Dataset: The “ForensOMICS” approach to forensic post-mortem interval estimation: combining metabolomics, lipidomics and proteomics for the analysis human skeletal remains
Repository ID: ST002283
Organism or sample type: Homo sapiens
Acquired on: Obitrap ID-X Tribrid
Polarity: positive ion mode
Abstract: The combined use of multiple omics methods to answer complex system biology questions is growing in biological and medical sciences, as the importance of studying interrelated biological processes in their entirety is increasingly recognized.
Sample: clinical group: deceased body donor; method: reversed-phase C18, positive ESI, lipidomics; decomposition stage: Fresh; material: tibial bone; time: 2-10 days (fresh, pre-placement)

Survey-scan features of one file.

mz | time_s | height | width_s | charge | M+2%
665.422 | 473 | 8.7e5 | 3 | - | -
731.962 | 473 | 6.1e5 | 5 | - | -
508.327 | 474 | 6.2e5 | 11 | - | -
622.107 | 475 | 1.4e6 | 8 | - | -
651.793 | 475 | 5.7e5 | 8 | - | -
750.523 | 476 | 9.3e5 | 6 | - | -
720.592 | 476 | 3.7e6 | 5 | 1 | -
707.496 | 476 | 1.5e6 | 6 | - | -
751.556 | 476 | 1.3e6 | 7 | - | -
439.384 | 476 | 7.8e5 | 25 | - | -
538.013 | 476 | 5.6e5 | 13 | 2 | -
810.647 | 477 | 3.9e6 | 11 | 1 | -
634.542 | 477 | 3.7e6 | 7 | 1 | -
737.548 | 477 | 3.0e6 | 7 | 1 | -
722.529 | 477 | 1.9e6 | 7 | 1 | -
706.497 | 477 | 1.8e6 | 5 | - | -
784.631 | 477 | 1.3e6 | 21 | 1 | -
779.624 | 477 | 1.2e6 | 10 | - | -
797.654 | 477 | 1.1e6 | 3 | - | -
533.444 | 477 | 8.1e5 | 5 | - | -
608.394 | 477 | 6.6e5 | 5 | - | -
1194.888 | 477 | 5.8e5 | 5 | 1 | -
607.392 | 477 | 8.9e5 | 6 | - | -
554.395 | 477 | 5.8e5 | 11 | - | -
778.621 | 478 | 2.3e6 | 10 | - | -
773.540 | 479 | 2.5e6 | 7 | 1 | -
532.441 | 479 | 1.7e6 | 6 | - | -
515.414 | 479 | 1.7e6 | 5 | 1 | -
848.662 | 479 | 1.5e6 | 7 | 1 | -
815.079 | 479 | 8.7e5 | 7 | - | -
752.560 | 479 | 8.6e5 | 6 | - | -
721.509 | 479 | 8.5e5 | 6 | - | -
801.064 | 479 | 7.7e5 | 9 | - | -
687.936 | 479 | 7.2e5 | 16 | - | -
789.616 | 479 | 6.8e5 | 7 | - | -
1020.772 | 479 | 6.2e5 | 7 | - | -
759.524 | 479 | 5.6e5 | 4 | - | -
560.472 | 479 | 1.1e6 | 5 | - | -
781.669 | 479 | 9.4e5 | 5 | - | -
731.494 | 479 | 8.9e5 | 8 | - | -
708.441 | 479 | 8.3e5 | 6 | - | -
825.702 | 479 | 5.6e5 | 18 | - | -
594.948 | 480 | 6.3e5 | 10 | - | -
698.558 | 481 | 2.6e6 | 6 | 1 | -
763.629 | 481 | 1.3e6 | 8 | - | -
709.949 | 481 | 7.0e5 | 11 | - | -
841.525 | 481 | 6.1e5 | 6 | - | -
717.524 | 481 | 5.8e5 | 8 | - | -
696.579 | 481 | 5.7e5 | 17 | - | -
803.603 | 482 | 8.5e5 | 7 | - | -
710.558 | 482 | 7.8e5 | 5 | - | -
822.074 | 483 | 2.6e6 | 3 | - | -
852.695 | 483 | 2.3e6 | 8 | - | -
836.590 | 483 | 2.2e6 | 7 | - | -
762.626 | 483 | 2.0e6 | 11 | - | -
712.608 | 483 | 1.9e6 | 12 | 1 | -
684.578 | 483 | 1.5e6 | 7 | - | -
607.096 | 483 | 1.4e6 | 6 | 3 | -
750.626 | 483 | 1.3e6 | 4 | - | -
807.685 | 483 | 1.2e6 | 8 | - | -
700.562 | 483 | 1.2e6 | 7 | - | -
636.448 | 483 | 9.6e5 | 16 | - | -
713.012 | 483 | 8.2e5 | 6 | - | -
841.694 | 483 | 8.0e5 | 9 | - | -
776.574 | 483 | 7.9e5 | 15 | - | -
775.487 | 483 | 7.9e5 | 23 | - | -
513.421 | 483 | 7.6e5 | 40 | - | -
983.701 | 483 | 7.4e5 | 8 | - | -
980.819 | 483 | 7.4e5 | 5 | - | -
523.003 | 483 | 7.1e5 | 19 | - | -
621.395 | 483 | 6.8e5 | 17 | - | -
910.127 | 483 | 6.4e5 | 10 | - | -
968.168 | 483 | 6.2e5 | 8 | - | -
814.640 | 483 | 6.0e5 | 6 | - | -
665.923 | 483 | 5.8e5 | 16 | - | -
840.692 | 483 | 5.7e5 | 10 | - | -
1014.802 | 483 | 5.6e5 | 24 | - | -
724.574 | 484 | 3.8e6 | 8 | 1 | -
925.711 | 484 | 3.7e6 | 19 | 1 | -
860.667 | 484 | 3.0e6 | 8 | 1 | -
904.694 | 484 | 3.0e6 | 9 | 1 | -
772.618 | 484 | 2.8e6 | 6 | 1 | 17
540.537 | 484 | 2.7e6 | 4 | 1 | -
993.750 | 484 | 2.2e6 | 18 | - | -
728.591 | 484 | 1.8e6 | 5 | - | -
688.522 | 484 | 1.8e6 | 4 | 1 | -
902.129 | 484 | 1.8e6 | 3 | - | -
828.657 | 484 | 1.6e6 | 4 | 1 | -
732.548 | 484 | 1.5e6 | 6 | - | -
923.640 | 484 | 1.4e6 | 3 | 1 | -
1006.830 | 484 | 1.1e6 | 4 | - | -
946.155 | 484 | 1.0e6 | 13 | 2 | -
583.077 | 484 | 8.7e5 | 7 | - | -
557.446 | 484 | 8.4e5 | 33 | - | -
753.975 | 484 | 8.0e5 | 6 | - | -
987.773 | 484 | 7.8e5 | 30 | - | -
1170.859 | 484 | 7.5e5 | 18 | - | -
842.672 | 484 | 7.3e5 | 22 | - | -
509.700 | 484 | 7.1e5 | 6 | - | -
900.699 | 484 | 7.0e5 | 28 | - | -
782.651 | 484 | 6.9e5 | 6 | - | -
598.087 | 484 | 6.6e5 | 5 | 3 | -
843.676 | 484 | 6.5e5 | 7 | - | -
1036.875 | 484 | 6.3e5 | 9 | - | -
1126.834 | 484 | 6.2e5 | 15 | - | -
804.637 | 484 | 1.4e6 | 10 | - | -
553.726 | 484 | 1.4e6 | 4 | - | -
621.772 | 484 | 1.4e6 | 5 | - | -
537.537 | 484 | 1.2e6 | 4 | - | -
668.986 | 484 | 7.6e5 | 15 | - | -
582.595 | 484 | 6.4e5 | 3 | - | -
829.618 | 484 | 6.2e5 | 12 | - | -
853.697 | 485 | 1.1e6 | 9 | - | -
363.312 | 485 | 5.6e5 | 15 | - | -
712.573 | 486 | 6.2e5 | 3 | - | -
607.766 | 487 | 7.5e5 | 19 | - | -
469.363 | 487 | 6.6e5 | 25 | - | -
782.616 | 487 | 6.3e5 | 4 | - | -
627.439 | 487 | 6.0e5 | 5 | - | -
1008.844 | 488 | 9.9e5 | 12 | 1 | -
886.679 | 488 | 5.8e5 | 3 | - | -
990.182 | 488 | 5.7e5 | 2 | - | -
923.696 | 488 | 2.6e6 | 16 | 1 | -
908.717 | 488 | 1.4e6 | 34 | - | -
800.625 | 488 | 1.0e6 | 4 | - | -
897.681 | 488 | 1.0e6 | 19 | 1 | -
833.701 | 488 | 6.4e5 | 4 | - | -
934.805 | 488 | 6.3e5 | 5 | - | -
942.792 | 489 | 1.4e6 | 12 | - | -
801.629 | 489 | 1.0e6 | 5 | - | -
738.590 | 489 | 9.6e5 | 5 | - | -
716.554 | 489 | 9.2e5 | 16 | - | -
832.670 | 489 | 9.2e5 | 8 | - | -
932.719 | 489 | 8.7e5 | 29 | - | -
805.640 | 489 | 8.4e5 | 10 | - | -
775.989 | 489 | 8.1e5 | 6 | - | -
483.880 | 489 | 8.1e5 | 14 | - | -
788.644 | 489 | 7.7e5 | 4 | - | -
672.528 | 489 | 7.3e5 | 16 | - | -
776.642 | 489 | 7.2e5 | 15 | - | -
779.051 | 489 | 6.8e5 | 7 | - | -
1018.757 | 489 | 6.7e5 | 23 | - | -
570.423 | 489 | 6.4e5 | 8 | - | -
673.497 | 489 | 5.9e5 | 7 | - | -
572.936 | 489 | 5.9e5 | 7 | - | -
742.620 | 490 | 8.2e5 | 5 | - | -
736.575 | 490 | 6.5e5 | 3 | - | -
628.465 | 491 | 6.6e5 | 36 | - | -
598.088 | 491 | 5.6e5 | 3 | - | -
859.106 | 491 | 5.6e5 | 16 | - | -
578.080 | 491 | 2.0e6 | 12 | - | -
552.537 | 491 | 1.6e6 | 4 | - | -
519.379 | 491 | 1.4e6 | 2 | - | -
651.123 | 491 | 1.2e6 | 3 | - | -
616.962 | 491 | 9.3e5 | 46 | - | -
844.589 | 491 | 8.0e5 | 19 | - | -
534.526 | 491 | 7.6e5 | 3 | - | -
715.550 | 491 | 7.2e5 | 8 | - | -
627.104 | 491 | 7.1e5 | 12 | - | -
731.962 | 491 | 7.0e5 | 20 | - | -
466.412 | 491 | 6.9e5 | 19 | - | -
408.370 | 491 | 6.4e5 | 23 | - | -
526.397 | 491 | 5.7e5 | 15 | - | -
750.590 | 492 | 2.3e6 | 5 | 1 | -
572.434 | 492 | 1.6e6 | 15 | - | -
592.421 | 492 | 1.6e6 | 12 | - | -
826.641 | 492 | 8.6e5 | 9 | - | -
827.643 | 492 | 8.0e5 | 8 | - | -
1007.834 | 492 | 6.8e5 | 4 | - | -
552.354 | 492 | 6.5e5 | 11 | - | -
612.429 | 492 | 6.5e5 | 17 | - | -
508.328 | 493 | 5.8e5 | 11 | - | -
726.589 | 493 | 1.8e6 | 6 | 1 | -
868.686 | 493 | 5.6e5 | 3 | - | -
550.631 | 494 | 3.1e6 | 6 | 1 | -
797.671 | 494 | 1.3e6 | 6 | - | -
781.637 | 494 | 8.3e5 | 17 | - | -
493.652 | 494 | 5.8e5 | 14 | - | -
509.701 | 494 | 5.7e5 | 11 | - | -
752.605 | 494 | 2.6e6 | 8 | 1 | -
740.606 | 494 | 1.8e6 | 6 | - | -
907.703 | 494 | 1.0e6 | 21 | - | -
799.607 | 494 | 6.8e5 | 16 | - | -
822.683 | 495 | 2.6e6 | 15 | - | -
851.715 | 495 | 2.1e6 | 20 | - | -
828.656 | 495 | 6.9e5 | 7 | - | -
814.639 | 495 | 5.9e5 | 9 | - | -
741.567 | 496 | 6.7e5 | 12 | - | -
700.559 | 497 | 6.3e5 | 9 | - | -
856.687 | 497 | 1.2e6 | 5 | - | -
852.725 | 497 | 7.5e5 | 7 | - | -
898.765 | 497 | 6.7e5 | 9 | - | -
552.688 | 497 | 6.4e5 | 9 | - | -
781.625 | 497 | 6.1e5 | 4 | - | -
914.710 | 497 | 5.6e5 | 18 | - | -
792.637 | 498 | 2.9e6 | 6 | 1 | -
782.617 | 498 | 1.9e6 | 6 | 1 | -
888.695 | 498 | 7.4e5 | 20 | - | -
774.626 | 498 | 6.5e5 | 15 | - | -
976.746 | 498 | 6.0e5 | 33 | - | -
668.986 | 498 | 8.7e5 | 7 | - | -
968.169 | 498 | 7.9e5 | 22 | - | -
840.657 | 498 | 7.1e5 | 16 | - | -
690.999 | 498 | 6.2e5 | 27 | - | -
714.590 | 499 | 8.6e5 | 4 | - | -
900.698 | 499 | 5.6e5 | 4 | - | -
818.652 | 499 | 2.9e6 | 14 | 1 | -
828.718 | 499 | 5.7e5 | 5 | - | -
682.564 | 500 | 1.3e6 | 11 | 1 | -
578.415 | 500 | 1.0e6 | 16 | - | -
643.910 | 500 | 8.9e5 | 4 | - | -
694.564 | 500 | 7.0e5 | 5 | - | -
1005.781 | 500 | 5.6e5 | 7 | - | -
552.354 | 500 | 5.5e5 | 5 | - | -
762.626 | 501 | 3.2e6 | 13 | - | -
949.717 | 501 | 3.0e6 | 21 | 1 | -
798.647 | 501 | 2.6e6 | 15 | 1 | -
846.683 | 501 | 2.5e6 | 18 | 1 | -
833.650 | 501 | 1.3e6 | 6 | 1 | -
808.632 | 501 | 1.3e6 | 7 | 1 | -
743.624 | 501 | 9.9e5 | 4 | - | -
910.127 | 501 | 7.2e5 | 8 | - | -
776.574 | 501 | 6.2e5 | 3 | - | -
1010.751 | 501 | 6.0e5 | 9 | - | -
859.104 | 501 | 6.0e5 | 3 | - | -
733.558 | 501 | 5.7e5 | 4 | - | -
916.725 | 501 | 3.2e6 | 21 | - | -
728.604 | 501 | 3.1e6 | 5 | 1 | -
797.634 | 501 | 6.5e5 | 3 | - | -
554.395 | 501 | 5.6e5 | 6 | - | -
612.429 | 502 | 5.6e5 | 4 | 3 | -
740.606 | 502 | 3.9e6 | 6 | 1 | -
712.610 | 502 | 1.3e6 | 6 | - | -
597.753 | 502 | 6.2e5 | 3 | - | -
469.395 | 502 | 5.9e5 | 19 | - | -
684.205 | 503 | 1.2e6 | 5 | - | -
745.560 | 503 | 5.8e5 | 2 | - | -
1018.830 | 503 | 8.7e5 | 10 | - | -
822.646 | 503 | 7.5e5 | 17 | 1 | -
959.701 | 503 | 5.8e5 | 5 | - | -
956.790 | 504 | 1.6e6 | 16 | 1 | -
882.742 | 504 | 1.0e6 | 20 | - | -
549.490 | 504 | 9.8e5 | 6 | - | -
998.790 | 504 | 7.1e5 | 22 | - | -
483.880 | 504 | 6.7e5 | 9 | - | -
740.641 | 504 | 6.2e5 | 4 | - | -
763.630 | 504 | 1.8e6 | 14 | - | -
709.583 | 504 | 1.1e6 | 7 | - | -
369.354 | 504 | 9.7e5 | 7 | - | -
696.580 | 504 | 9.1e5 | 6 | - | -
660.558 | 504 | 7.9e5 | 7 | - | -
900.697 | 504 | 7.7e5 | 2 | - | -
829.618 | 504 | 7.5e5 | 6 | - | -
775.989 | 504 | 7.3e5 | 5 | - | -
985.717 | 504 | 7.0e5 | 10 | - | -
713.614 | 504 | 6.2e5 | 4 | - | -
994.756 | 505 | 2.5e6 | 8 | 1 | -
848.698 | 505 | 2.2e6 | 19 | - | -
917.724 | 505 | 1.9e6 | 47 | - | -
1009.744 | 505 | 1.3e6 | 7 | - | -
979.765 | 505 | 1.0e6 | 41 | - | -
1170.859 | 505 | 1.0e6 | 19 | - | -
926.763 | 505 | 9.9e5 | 9 | - | -
933.719 | 505 | 9.0e5 | 17 | - | -
855.675 | 505 | 8.3e5 | 17 | - | -
771.577 | 505 | 7.9e5 | 3 | - | -
797.500 | 505 | 6.8e5 | 63 | - | -
859.106 | 505 | 6.2e5 | 7 | - | -
984.745 | 505 | 6.1e5 | 9 | - | -
928.763 | 506 | 2.7e6 | 7 | 1 | -
589.482 | 506 | 1.0e6 | 6 | - | -
584.527 | 507 | 2.2e6 | 6 | 1 | -
863.681 | 507 | 1.4e6 | 6 | - | -
844.669 | 507 | 1.1e6 | 6 | 1 | -
596.511 | 507 | 5.7e5 | 5 | - | -
857.690 | 507 | 9.4e5 | 8 | - | -
513.389 | 508 | 2.7e6 | 3 | - | -
708.579 | 508 | 2.2e6 | 13 | - | -
849.702 | 508 | 1.6e6 | 12 | - | -
722.595 | 508 | 1.3e6 | 13 | 1 | -
700.611 | 508 | 1.3e6 | 3 | - | -
672.491 | 508 | 9.1e5 | 6 | - | -
439.384 | 508 | 8.0e5 | 32 | - | -
880.687 | 508 | 6.9e5 | 6 | - | -
713.012 | 508 | 6.7e5 | 16 | - | -
700.560 | 508 | 6.6e5 | 11 | - | -
621.395 | 508 | 6.2e5 | 17 | - | -
665.923 | 508 | 6.1e5 | 8 | - | -
742.621 | 508 | 3.2e6 | 5 | 1 | -
788.643 | 508 | 2.5e6 | 7 | 1 | -
575.505 | 508 | 2.2e6 | 10 | 1 | -
563.405 | 508 | 1.6e6 | 5 | - | -
739.629 | 508 | 1.5e6 | 13 | - | -
882.702 | 508 | 1.5e6 | 8 | - | -
424.365 | 508 | 1.4e6 | 48 | - | -
377.328 | 508 | 1.3e6 | 10 | - | -
733.558 | 508 | 1.2e6 | 3 | - | -
843.634 | 508 | 1.1e6 | 6 | - | -
810.683 | 508 | 9.6e5 | 5 | - | -
728.640 | 508 | 9.4e5 | 4 | - | -
816.676 | 508 | 8.9e5 | 11 | - | -
651.123 | 508 | 8.5e5 | 16 | - | -
844.588 | 508 | 8.2e5 | 10 | - | -
872.699 | 508 | 8.1e5 | 8 | - | -
709.949 | 508 | 7.9e5 | 11 | - | -
983.797 | 508 | 7.7e5 | 30 | - | -
597.753 | 508 | 7.5e5 | 6 | - | -
1024.840 | 508 | 7.0e5 | 10 | - | -
909.625 | 508 | 7.0e5 | 25 | - | -
496.386 | 508 | 7.0e5 | 7 | - | -
848.662 | 508 | 6.9e5 | 7 | - | -
1005.780 | 508 | 6.4e5 | 11 | - | -
796.630 | 508 | 6.0e5 | 4 | - | -
942.740 | 509 | 2.6e6 | 7 | - | -
899.697 | 509 | 1.6e6 | 30 | - | -
883.704 | 509 | 1.5e6 | 14 | - | -
757.636 | 509 | 1.2e6 | 8 | - | -
827.715 | 509 | 1.1e6 | 17 | 1 | -
760.612 | 509 | 9.6e5 | 6 | - | -
908.792 | 509 | 7.4e5 | 21 | - | -
615.493 | 509 | 1.9e6 | 12 | 1 | -
734.596 | 509 | 1.6e6 | 10 | 1 | -
1008.805 | 509 | 7.4e5 | 17 | - | -
612.429 | 509 | 6.1e5 | 3 | - | -
651.458 | 510 | 6.2e5 | 17 | - | -
747.571 | 511 | 7.7e5 | 17 | - | -
731.582 | 511 | 5.7e5 | 4 | - | -
809.701 | 512 | 2.8e6 | 4 | 1 | -
822.647 | 512 | 5.8e5 | 4 | - | -
783.655 | 512 | 3.6e6 | 6 | 1 | -
768.636 | 512 | 3.5e6 | 16 | 1 | -
759.576 | 512 | 2.7e6 | 5 | 1 | -
781.672 | 512 | 2.4e6 | 6 | - | -
902.707 | 512 | 7.3e5 | 6 | - | -
829.618 | 512 | 6.9e5 | 4 | - | -
852.729 | 512 | 5.9e5 | 8 | - | -
775.988 | 513 | 6.4e5 | 8 | - | -
552.354 | 513 | 5.7e5 | 7 | - | -
792.636 | 514 | 3.3e6 | 7 | 1 | -
900.732 | 514 | 1.4e6 | 17 | - | -
807.687 | 514 | 1.4e6 | 4 | - | -
814.671 | 514 | 1.3e6 | 16 | - | -
549.064 | 514 | 9.3e5 | 10 | - | -
855.632 | 514 | 8.1e5 | 4 | - | -
842.701 | 514 | 8.0e5 | 10 | - | -
976.746 | 514 | 7.7e5 | 25 | - | -
557.447 | 514 | 7.7e5 | 10 | - | -
874.678 | 514 | 7.4e5 | 5 | - | -
690.999 | 514 | 7.0e5 | 12 | - | -
967.666 | 514 | 6.4e5 | 7 | 2 | -
800.659 | 514 | 5.7e5 | 5 | - | -
785.592 | 515 | 3.4e6 | 6 | 1 | -
862.678 | 515 | 3.0e6 | 5 | - | -
890.709 | 515 | 2.9e6 | 5 | 1 | -
791.661 | 515 | 2.1e6 | 5 | - | -
835.716 | 515 | 2.0e6 | 4 | 1 | -
716.621 | 515 | 2.0e6 | 12 | 1 | -
748.611 | 515 | 1.8e6 | 5 | 1 | -
935.812 | 515 | 1.7e6 | 6 | - | -
832.637 | 515 | 1.7e6 | 5 | - | -
1053.771 | 515 | 1.4e6 | 5 | - | -
886.731 | 515 | 1.1e6 | 20 | 1 | -
761.655 | 515 | 1.1e6 | 4 | - | -
1082.806 | 515 | 9.4e5 | 26 | - | -
757.597 | 515 | 8.0e5 | 15 | - | -
843.708 | 515 | 8.0e5 | 14 | - | -
735.025 | 515 | 7.1e5 | 13 | - | -
931.638 | 515 | 6.8e5 | 7 | - | -
773.621 | 515 | 6.5e5 | 12 | - | -
757.038 | 515 | 6.2e5 | 9 | - | -
1036.773 | 515 | 3.7e6 | 22 | 1 | 24
601.521 | 515 | 3.0e6 | 5 | 1 | -
548.542 | 515 | 2.8e6 | 4 | 1 | -
1125.829 | 515 | 2.6e6 | 5 | 1 | -
980.776 | 515 | 2.5e6 | 28 | 1 | -
1140.821 | 515 | 2.3e6 | 5 | 1 | -
834.615 | 515 | 1.2e6 | 21 | - | -
945.653 | 515 | 1.2e6 | 5 | - | -
1020.772 | 515 | 1.1e6 | 21 | - | -
584.475 | 515 | 1.1e6 | 14 | - | -
908.756 | 515 | 1.1e6 | 4 | - | -
703.542 | 515 | 1.1e6 | 26 | - | -
924.643 | 515 | 1.0e6 | 10 | - | -
687.936 | 515 | 1.0e6 | 20 | - | -
881.688 | 515 | 9.7e5 | 17 | - | -
959.719 | 515 | 9.7e5 | 21 | - | -
601.473 | 515 | 9.6e5 | 40 | - | -
985.734 | 515 | 8.7e5 | 6 | - | -
619.531 | 515 | 8.4e5 | 5 | - | -
596.512 | 515 | 8.4e5 | 7 | - | -
837.092 | 515 | 8.2e5 | 32 | - | -
668.986 | 515 | 8.0e5 | 14 | - | -
776.574 | 515 | 6.8e5 | 12 | - | -
665.593 | 516 | 8.0e5 | 5 | - | -
641.513 | 516 | 1.8e6 | 6 | 1 | -
831.696 | 516 | 1.2e6 | 7 | - | -
558.419 | 516 | 9.0e5 | 2 | - | -
612.428 | 516 | 8.0e5 | 6 | - | -
819.513 | 516 | 6.6e5 | 10 | - | -
622.442 | 516 | 6.1e5 | 9 | - | -
